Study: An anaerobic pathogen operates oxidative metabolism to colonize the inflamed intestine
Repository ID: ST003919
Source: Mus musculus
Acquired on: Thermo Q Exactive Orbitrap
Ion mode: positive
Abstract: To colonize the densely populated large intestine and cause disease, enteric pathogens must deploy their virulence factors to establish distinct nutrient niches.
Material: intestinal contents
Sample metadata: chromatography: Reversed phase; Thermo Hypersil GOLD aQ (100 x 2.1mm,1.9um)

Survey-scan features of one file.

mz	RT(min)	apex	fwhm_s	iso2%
322.1859	1.72	8.3e5	3	-
442.2282	1.73	2.3e6	2	-
328.1601	1.73	2.1e6	3	-
423.2237	1.73	9.0e5	3	-
281.6346	1.73	1.3e6	3	-
405.1616	1.73	1.2e6	3	-
254.1611	1.73	1.2e6	3	-
302.1346	1.73	9.0e5	6	-
212.1156	1.74	1.9e6	3	-
317.1819	1.74	8.3e5	3	-
288.2030	1.75	1.1e6	3	-
180.1364	1.75	6.3e6	3	-
359.2651	1.75	3.1e6	3	-
403.2299	1.75	9.5e5	3	-
260.1969	1.75	9.0e5	3	-
282.1554	1.75	8.9e5	2	-
175.1079	1.75	8.7e6	3	-
279.2103	1.75	1.3e6	3	-
462.1831	1.76	3.4e6	3	4
184.0606	1.77	1.8e6	3	-
415.1823	1.77	1.5e6	3	5
316.1616	1.77	1.1e6	3	-
127.0502	1.77	3.2e6	3	-
373.2032	1.77	1.3e6	3	-
264.1013	1.77	1.2e6	3	-
261.1446	1.78	4.9e6	3	-
249.1380	1.78	2.6e6	3	-
229.1185	1.78	1.7e6	4	-
233.1133	1.78	1.6e6	3	-
299.0820	1.78	1.2e6	3	-
276.1443	1.78	9.8e5	3	-
247.1290	1.78	3.5e6	3	-
446.2610	1.78	9.5e5	3	-
303.1664	1.78	2.6e6	3	-
180.0881	1.79	3.9e6	3	-
146.1653	1.79	1.6e6	3	-
223.6342	1.79	9.5e5	3	-
292.2020	1.79	6.9e6	3	2
147.0442	1.79	2.2e6	3	-
465.2745	1.80	3.4e6	4	-
479.2902	1.80	1.8e6	4	-
153.0408	1.80	1.6e6	4	-
285.0831	1.80	2.4e6	3	-
294.1547	1.80	1.4e6	8	-
391.2263	1.80	1.3e6	3	-
234.0875	1.82	1.2e6	3	-
140.0820	1.82	2.4e6	3	-
118.0862	1.82	2.3e6	3	-
217.1549	1.82	9.6e5	3	-
283.1401	1.83	2.1e6	3	-
543.3979	1.83	1.3e6	3	-
86.0969	1.83	6.1e6	1	-
181.8042	1.84	1.9e6	3	-
169.0609	1.84	1.6e6	3	-
260.1970	1.84	2.8e6	3	-
177.4667	1.84	8.8e5	1	-
380.6954	1.85	1.5e6	6	-
362.1557	1.85	1.4e6	4	-
342.1660	1.85	1.2e6	3	-
328.1503	1.85	8.5e5	4	-
381.2132	1.85	8.4e5	3	-
265.1947	1.85	6.8e6	4	-
517.2254	1.85	8.8e5	4	-
177.1323	1.86	4.3e6	3	-
207.0799	1.86	1.6e6	3	-
355.1667	1.86	9.6e5	3	-
208.6527	1.86	9.4e5	3	-
529.3822	1.86	1.2e6	3	-
260.1605	1.87	1.2e6	3	-
376.1714	1.87	1.2e6	3	-
87.1002	1.89	4.8e6	4	-
233.1133	1.89	4.7e6	1	-
347.1561	1.89	4.8e6	3	-
387.2713	1.89	3.3e6	3	-
237.0870	1.90	8.4e5	3	-
194.1395	1.91	4.8e6	3	-
212.1030	1.91	2.2e6	4	-
228.0503	1.91	1.6e6	3	-
307.1223	1.91	1.2e6	3	-
127.0502	1.91	9.0e5	3	-
159.1493	1.91	1.5e6	2	-
233.1133	1.92	9.1e6	3	-
259.0926	1.92	9.5e5	3	-
333.1768	1.92	8.9e5	4	-
410.1670	1.92	1.9e6	3	-
273.1444	1.93	9.3e5	3	-
203.1392	1.93	7.3e6	2	-
133.1053	1.93	4.6e6	1	-
298.1146	1.93	3.4e6	3	-
413.2030	1.93	1.1e6	7	-
459.2674	1.93	8.4e5	3	-
224.0779	1.94	4.7e6	1	-
215.1392	1.94	3.8e6	2	-
118.0862	1.94	2.3e6	5	-
230.1375	1.94	1.2e6	3	-
151.0966	1.96	1.4e6	1	-
224.0779	1.96	6.4e6	2	-
261.1445	1.96	4.7e6	3	-
228.1708	1.96	1.5e6	3	-
168.1231	1.96	1.8e6	1	-
285.1557	1.96	1.1e6	5	-
288.2029	1.96	1.0e6	4	-
374.1977	1.98	3.4e6	3	-
325.6713	1.98	1.4e6	3	-
151.0966	1.98	4.4e6	3	-
168.1231	1.98	2.4e6	2	-
173.0785	1.98	1.0e6	3	-
269.1131	2.00	3.3e6	3	-
218.1388	2.00	1.7e6	3	-
221.0921	2.01	1.9e6	3	-
98.5122	2.01	9.6e5	73	-
226.1187	2.02	2.5e6	3	-
189.1234	2.02	1.9e6	1	-
451.2298	2.03	1.2e6	3	4
320.1452	2.03	1.9e6	4	-
359.2400	2.03	1.5e6	3	-
160.0758	2.03	1.1e6	3	-
389.2141	2.03	9.5e5	3	-
189.1235	2.04	2.7e6	3	-
118.0862	2.05	2.4e6	28	-
213.0871	2.05	1.9e6	3	-
299.1350	2.05	8.9e5	3	-
276.1554	2.06	1.9e6	3	-
265.0853	2.07	9.1e6	3	4
333.1920	2.07	1.4e6	3	-
296.1241	2.07	9.9e5	4	-
391.1822	2.07	9.5e5	3	-
190.1075	2.07	3.1e6	1	-
369.1874	2.09	1.2e6	4	-
239.1027	2.10	3.5e6	4	-
217.4590	2.10	1.7e6	4	-
190.1075	2.10	5.5e6	3	1
325.6846	2.10	2.1e6	3	-
284.1605	2.10	1.1e6	4	-
253.1184	2.14	1.1e6	3	-
310.1398	2.14	1.1e6	3	-
180.1021	2.14	1.5e6	4	-
318.1660	2.14	9.8e5	4	-
337.0795	2.15	4.5e6	4	-
306.1660	2.15	9.6e5	3	-
348.1402	2.17	7.3e6	4	2
459.2926	2.17	1.0e6	4	-
203.1392	2.18	6.6e6	3	-
230.1501	2.18	8.5e5	3	-
298.1147	2.19	9.5e5	3	-
151.0616	2.19	1.1e6	4	-
283.1038	2.20	1.4e6	4	-
306.1483	2.20	9.3e5	4	-
408.2222	2.20	1.4e6	4	-
285.1558	2.21	7.0e6	3	-
356.1201	2.22	2.5e6	3	-
174.1491	2.22	1.4e6	3	-
233.1134	2.26	1.9e6	4	-
332.1783	2.26	1.6e6	3	-
290.1347	2.26	7.7e6	4	2
303.1452	2.27	9.4e5	3	-
345.1825	2.28	9.5e5	4	-
189.1235	2.28	2.1e6	3	-
413.1239	2.29	1.8e6	3	5
322.1068	2.29	1.4e6	4	-
347.1562	2.29	1.1e6	4	-
190.1076	2.30	1.1e6	4	-
253.1184	2.31	1.8e6	3	-
182.0926	2.31	8.7e5	4	-
379.1282	2.32	1.7e6	4	5
205.1079	2.32	9.8e5	3	-
265.0854	2.33	1.9e6	4	-
187.1443	2.34	1.9e6	3	-
328.8502	2.34	1.1e6	3	-
318.1660	2.34	1.1e6	4	-
303.1663	2.34	9.7e5	3	-
380.1122	2.34	1.5e6	4	5
314.1445	2.35	1.2e6	4	-
311.1238	2.35	1.4e6	4	-
317.1820	2.36	9.6e5	3	-
342.1660	2.36	8.9e6	5	-
196.1225	2.38	9.9e5	3	-
334.1608	2.38	9.1e5	6	-
256.1768	2.39	2.2e6	3	-
361.1981	2.39	1.3e6	3	-
361.1717	2.41	3.8e6	4	-
306.1449	2.41	2.5e6	4	-
294.1448	2.41	1.5e6	4	-
127.0502	2.45	1.8e6	1	-
304.1503	2.46	1.1e6	8	-
127.0502	2.47	7.4e6	1	-
162.0551	2.47	2.6e6	4	-
224.0555	2.47	2.2e6	4	-
246.0374	2.47	9.1e5	3	-
217.1548	2.49	8.5e6	3	1
215.1392	2.49	1.5e6	30	-
265.0796	2.49	1.9e6	3	-
332.6848	2.50	3.2e6	4	-
243.0977	2.50	2.5e6	4	-
664.3625	2.50	9.1e5	3	-
127.0503	2.51	9.4e6	1	-
331.1975	2.51	9.9e5	4	-
267.1340	2.53	2.4e6	4	-
288.1428	2.55	1.0e6	4	-
279.1339	2.56	1.0e6	3	-
432.2453	2.59	9.1e5	4	-
281.1132	2.60	1.3e6	4	-
431.2501	2.62	1.0e6	4	-
151.0616	2.64	9.2e5	4	-
297.1082	2.65	2.3e6	4	-
247.1290	2.67	7.2e6	4	1
276.1079	2.67	2.2e6	5	-
201.1473	2.67	8.5e5	4	-
361.1717	2.70	8.7e5	5	-
368.1428	2.72	1.1e6	4	-
346.1609	2.73	2.9e6	4	-
128.1310	2.73	2.0e6	1	-
362.1557	2.73	2.8e6	4	2
279.1010	2.75	3.0e6	4	5
127.1247	2.77	2.2e6	3	-
419.1771	2.78	1.6e6	4	3
173.1304	2.78	5.2e6	4	-
118.0862	2.79	2.5e6	4	-
231.1340	2.80	2.6e6	4	-
167.0896	2.81	6.9e6	1	-
103.0543	2.81	1.0e6	1	-
100.0758	2.81	1.9e6	1	-
103.0543	2.82	3.1e6	1	-
100.0758	2.83	2.9e6	1	-
272.1240	2.83	1.2e6	3	-
334.1607	2.84	3.7e6	4	-
103.0543	2.84	7.2e6	2	-
118.0862	2.84	2.5e6	2	-
149.0598	2.84	1.5e6	2	-
100.0759	2.85	3.5e6	2	-
331.1651	2.85	3.3e6	3	3
188.0682	2.85	2.7e6	3	-
131.0492	2.85	2.1e6	4	-
375.1873	2.85	1.7e6	4	-
107.0491	2.85	1.2e6	4	-
149.0598	2.87	1.4e6	2	-
118.0862	2.87	2.5e6	7	-
188.0683	2.87	1.8e6	2	-
121.0842	2.88	4.2e6	2	-
286.1761	2.88	9.1e5	6	-
187.1442	2.90	2.3e6	4	-
373.2809	2.90	1.1e6	5	-
362.1556	2.90	8.7e5	4	-
318.1660	2.98	1.1e6	4	-
311.1237	3.00	2.3e6	4	-
324.1715	3.00	1.1e6	4	-
374.1977	3.01	1.9e6	4	-
431.2011	3.02	1.6e6	4	-
118.0862	3.05	2.5e6	6	-
100.0759	3.05	1.6e6	3	-
160.0970	3.05	1.1e6	4	-
200.0919	3.05	8.5e5	3	-
279.0977	3.06	2.5e6	4	-
187.1443	3.06	1.7e6	4	-
425.2395	3.06	1.7e6	4	-
394.2191	3.08	9.1e5	8	-
219.1341	3.11	5.5e6	2	-
315.1703	3.11	9.1e5	4	-
219.1341	3.12	4.8e6	2	1
336.1554	3.13	1.9e6	4	1
227.1027	3.14	1.2e6	4	-
98.5123	3.19	9.2e5	37	-
295.1289	3.20	2.5e6	3	-
550.2720	3.20	1.4e6	4	4
118.0862	3.22	2.3e6	3	-
304.1503	3.25	1.3e6	4	-
246.1450	3.27	1.8e6	6	-
228.0504	3.28	6.4e6	4	1
118.0862	3.29	2.4e6	18	-
260.1606	3.29	2.0e6	4	-
331.1976	3.29	1.6e6	4	-
420.1234	3.30	1.2e6	3	8
398.1416	3.30	7.1e6	3	9
425.2395	3.30	1.1e6	3	-
302.1768	3.30	1.8e6	3	-
203.1392	3.32	7.6e6	4	1
281.1497	3.33	1.4e6	4	-
362.1558	3.35	4.2e6	4	2
195.1230	3.37	4.7e6	1	-
294.1814	3.37	1.1e6	4	-
195.1229	3.40	9.2e6	3	1
212.1494	3.40	1.4e6	4	-
217.1049	3.40	1.1e6	4	-
242.0999	3.41	3.0e6	4	1
508.2616	3.41	2.7e6	3	4
421.2293	3.41	9.0e5	4	-
461.2106	3.41	2.0e6	3	3
367.2050	3.41	1.8e6	3	-
384.1150	3.42	2.5e6	3	2
316.1867	3.44	1.2e6	4	4
330.1659	3.44	1.3e6	4	-
312.1302	3.46	6.1e6	3	1
233.1497	3.48	6.8e6	4	1
368.1452	3.48	1.1e6	3	-
415.2425	3.48	1.2e6	3	-
173.1650	3.49	2.2e6	2	-
281.1496	3.52	3.9e6	5	-
376.1714	3.52	8.9e5	3	6
258.6607	3.52	8.3e5	3	-
297.1445	3.52	9.4e6	6	-
408.2346	3.52	1.5e6	3	-
304.1503	3.54	3.9e6	4	1
219.1340	3.55	4.2e6	4	1
416.2866	3.55	1.3e6	3	-
438.7190	3.56	2.6e6	3	-
208.6471	3.56	1.1e6	3	-
247.1289	3.58	1.9e6	4	-
243.1340	3.58	1.2e6	3	-
261.1445	3.58	5.5e6	3	1
362.1557	3.58	1.1e6	4	-
259.1709	3.59	8.5e5	3	-
492.1838	3.60	8.3e5	3	6
341.1569	3.61	1.5e6	3	-
362.1921	3.62	1.1e6	3	-
297.1802	3.63	8.3e5	3	-
246.1449	3.63	2.0e6	4	-
187.1443	3.65	2.5e6	3	-
290.1710	3.65	1.3e6	3	-
373.2809	3.65	1.1e6	3	-
279.1683	3.67	9.6e5	6	-
419.1771	3.67	8.3e5	4	7
331.1975	3.67	1.4e6	4	-
237.1234	3.68	2.2e6	2	-
237.1234	3.69	2.6e6	2	-
217.0643	3.69	8.3e5	4	-
228.0690	3.70	1.3e6	3	5
260.1606	3.71	2.1e6	4	-
98.5122	3.72	8.8e5	60	-
279.1340	3.72	4.8e6	4	-
181.0496	3.72	9.4e5	4	-
301.1031	3.73	1.3e6	3	-
118.0862	3.75	2.1e6	4	-
223.1079	3.75	1.4e6	3	-
361.1717	3.75	1.7e6	4	2
356.1200	3.77	3.2e6	3	-
307.1652	3.79	1.3e6	3	-
242.1863	3.79	1.1e6	3	-
362.1920	3.80	1.1e6	3	-
556.2363	3.82	1.3e6	3	4
249.1268	3.82	1.1e6	3	4
348.1764	3.83	9.4e5	6	-
247.1289	3.83	3.9e6	1	-
304.1503	3.83	9.5e5	4	-
347.1769	3.84	1.4e6	2	-
231.7872	3.84	8.9e5	3	-
437.2507	3.85	8.8e5	3	-
247.1289	3.85	4.5e6	2	1
523.2912	3.85	2.4e6	2	-
219.1291	3.85	1.1e6	3	-
349.1964	3.86	2.1e6	3	-
296.6532	3.86	1.2e6	3	-
332.1815	3.86	1.2e6	3	-
203.1392	3.87	7.4e6	3	-
376.1714	3.87	4.9e6	3	2
252.1231	3.87	1.0e6	3	-
442.2296	3.87	9.9e5	4	-
406.2009	3.88	2.0e6	3	-
233.1497	3.89	2.4e6	2	-
118.0862	3.89	2.3e6	31	-
327.1606	3.89	9.4e5	2	-
229.1548	3.90	4.6e6	4	-
233.1497	3.90	3.0e6	2	-
338.1709	3.91	9.4e5	3	-
242.1864	3.93	1.6e6	3	-
146.0602	3.93	9.3e5	3	4
216.1021	3.93	9.2e5	3	17
237.6499	3.93	8.5e5	3	-
520.2252	3.94	1.1e6	3	5
455.1629	3.98	5.0e6	3	8
318.1660	3.98	1.1e6	3	-
477.1450	3.98	1.1e6	3	9
491.1985	3.98	1.4e6	3	-
401.2872	4.00	3.4e6	3	2
201.1473	4.00	6.0e6	3	-
247.1290	4.01	4.5e6	3	-
477.2126	4.01	1.3e6	3	4
416.2868	4.01	1.1e6	3	-
375.2239	4.03	1.3e6	3	-
267.1684	4.04	2.1e6	3	-
533.3296	4.05	1.6e6	3	4
258.1814	4.06	1.6e6	3	-
515.3555	4.07	1.9e6	3	-
231.1705	4.07	7.1e6	3	-
261.1446	4.08	6.8e6	3	1
368.2293	4.08	2.6e6	3	2
243.1341	4.08	1.4e6	3	-
376.1715	4.08	1.2e6	3	-
255.1340	4.09	1.5e6	3	-
378.1031	4.09	1.1e6	3	-
151.0391	4.09	9.5e5	4	-
258.1688	4.11	2.2e6	3	-
432.2454	4.11	1.7e6	3	2
370.1849	4.11	1.0e6	3	-
490.2509	4.11	8.9e5	3	4
232.1545	4.15	9.3e6	3	1
387.1874	4.15	1.3e6	5	-
345.1306	4.16	1.8e6	3	-
257.1734	4.17	1.1e6	4	-
513.3398	4.17	9.5e5	4	-
389.6900	4.19	1.8e6	3	-
